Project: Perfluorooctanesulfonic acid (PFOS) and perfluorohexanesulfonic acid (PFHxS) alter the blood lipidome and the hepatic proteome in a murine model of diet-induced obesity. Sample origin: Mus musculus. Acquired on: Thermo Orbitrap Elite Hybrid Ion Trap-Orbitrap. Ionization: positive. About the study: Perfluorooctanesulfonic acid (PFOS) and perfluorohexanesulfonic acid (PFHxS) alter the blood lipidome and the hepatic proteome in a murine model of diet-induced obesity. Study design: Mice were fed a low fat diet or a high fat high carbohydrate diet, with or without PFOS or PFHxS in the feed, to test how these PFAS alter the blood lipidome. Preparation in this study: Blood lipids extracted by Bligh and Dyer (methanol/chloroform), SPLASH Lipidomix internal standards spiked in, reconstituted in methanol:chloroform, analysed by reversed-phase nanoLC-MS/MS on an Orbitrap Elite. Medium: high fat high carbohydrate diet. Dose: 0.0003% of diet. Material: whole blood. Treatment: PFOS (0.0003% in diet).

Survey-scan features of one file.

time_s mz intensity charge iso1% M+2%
1393 360.176 6.4e3 - - -
1393 503.306 6.4e3 1 26 -
1393 803.424 5.9e3 - - -
1393 737.417 5.1e3 1 32 -
1393 759.398 5.1e3 1 29 -
1393 564.359 3.6e3 - - -
1393 694.411 3.3e3 - - -
1393 547.234 2.6e3 - - -
1393 520.333 2.5e3 - - -
1393 569.286 2.4e3 - - -
1393 549.782 2.3e3 - - -
1397 574.242 5.0e3 2 51 -
1397 560.773 3.8e3 2 51 -
1397 558.295 3.1e3 - - -
1397 571.764 2.5e3 - - -
1397 541.269 2.4e3 - - -
1397 452.870 1.9e3 - - -
1402 382.015 1.4e4 - - -
1402 375.998 8.4e3 - - -
1402 465.286 1.3e3 - - -
1406 421.260 7.2e3 - - -
1406 424.239 5.4e3 - - -
1411 399.246 2.6e4 2 34 -
1411 401.193 2.5e4 2 33 -
1411 569.247 5.3e3 2 54 -
1415 498.251 2.0e4 2 44 -
1415 974.573 6.1e3 1 43 -
1415 591.299 3.5e3 2 39 -
1415 547.273 2.9e3 - - -
1415 804.427 2.3e3 - - -
1415 566.238 1.6e3 - - -
1415 431.068 1.2e3 - - -
1420 745.419 1.5e4 - - -
1420 723.437 1.3e4 - - -
1420 384.204 8.7e3 - - -
1420 613.341 7.4e3 - - -
1420 591.358 4.7e3 - - -
1420 596.255 4.6e3 2 58 -
1420 571.795 3.5e3 - - -
1420 563.282 2.6e3 2 58 -
1420 593.777 2.3e3 2 50 -
1420 653.124 1.1e3 - - -
1424 582.786 3.9e3 2 45 -
1424 580.309 3.1e3 - - -
1424 593.246 1.3e3 - - -
1424 585.263 1.3e3 - - -
1429 754.443 1.2e3 - - -
1433 825.469 1.0e4 1 41 -
1433 847.450 8.2e3 1 33 -
1433 781.443 7.3e3 1 38 -
1433 1018.600 4.9e3 1 58 -
1433 528.250 4.1e3 - - -
1433 842.495 2.6e3 - - -
1433 659.247 2.3e3 - - -
1433 798.469 2.2e3 - - -
1438 520.264 2.9e4 2 52 -
1438 675.379 2.5e4 - - -
1438 829.440 2.4e4 1 37 -
1438 423.207 2.4e4 - - -
1438 807.458 1.6e4 1 35 -
1438 591.260 7.7e3 2 49 -
1442 618.268 7.7e3 2 50 -
1442 604.799 5.8e3 2 57 -
1442 602.322 5.2e3 2 44 -
1442 615.790 4.0e3 2 49 -
1442 593.809 3.7e3 2 54 -
1442 607.278 2.2e3 - - -
1442 615.259 2.0e3 - - -
1442 610.835 1.9e3 - - -
1442 743.434 1.1e3 - - -
1447 784.490 1.2e4 - - -
1447 406.218 9.8e3 - - -
1447 585.296 4.5e3 2 57 -
1447 613.313 3.5e3 2 80 -
1451 869.495 1.2e4 1 39 13
1451 681.260 3.2e3 - - -
1451 610.265 3.0e3 2 58 -
1451 827.475 1.2e3 - - -
1456 613.273 1.2e4 2 47 -
1456 913.521 1.1e4 - - -
1456 935.502 7.9e3 1 45 -
1456 891.476 7.7e3 1 52 -
1456 550.264 5.5e3 - - -
1456 553.273 4.0e3 - - -
1456 1062.625 4.0e3 - - -
1456 886.521 3.8e3 1 46 -
1456 931.550 1.7e3 - - -
1460 868.511 1.4e4 1 43 34
1460 445.219 1.3e4 - - -
1460 873.465 7.6e3 - - -
1460 851.484 7.1e3 1 40 -
1460 607.309 5.3e3 2 65 -
1460 463.254 2.7e3 - - -
1460 618.301 1.7e3 - - -
1465 640.281 7.4e3 2 47 -
1465 626.812 6.1e3 2 67 -
1465 635.325 6.1e3 2 42 -
1465 624.335 5.5e3 2 59 -
1465 615.822 4.5e3 2 60 -
1465 637.803 4.2e3 2 59 -
